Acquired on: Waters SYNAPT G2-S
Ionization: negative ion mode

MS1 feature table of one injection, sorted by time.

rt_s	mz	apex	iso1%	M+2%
266	269.140	1.4e3	-	-
266	271.191	1.3e3	-	-
266	522.239	1.1e3	-	-
266	353.034	1.1e3	-	-
266	186.114	8.1e2	-	-
266	431.228	4.4e2	-	-
267	321.156	3.2e3	18	-
267	245.139	1.3e3	-	-
267	345.157	1.2e3	-	-
267	395.174	9.1e2	-	-
267	306.138	8.2e2	-	-
267	223.061	7.7e2	-	-
267	489.070	7.3e2	-	-
267	173.118	5.6e2	-	-
267	374.128	5.3e2	-	-
267	1142.577	5.2e2	-	-
267	256.119	4.5e2	-	-
268	1080.553	3.6e3	65	25
268	539.772	2.1e3	55	-
268	579.261	1.2e3	-	-
268	223.098	1.2e3	-	-
268	529.137	1.0e3	-	-
268	449.110	9.0e2	-	-
268	265.146	8.8e2	-	-
268	180.912	6.7e2	-	-
268	656.298	6.6e2	60	-
268	1178.523	6.3e2	45	-
268	556.116	5.3e2	-	-
268	401.146	5.3e2	-	-
268	325.168	5.1e2	-	-
268	409.210	5.1e2	-	-
268	263.129	3.9e2	-	-
269	821.406	3.5e3	51	8
269	435.225	3.1e3	18	-
269	254.103	2.0e3	-	-
269	256.156	1.5e3	-	-
269	522.203	1.5e3	40	-
269	820.387	7.8e2	-	-
269	261.113	7.7e2	-	-
269	919.376	7.0e2	-	-
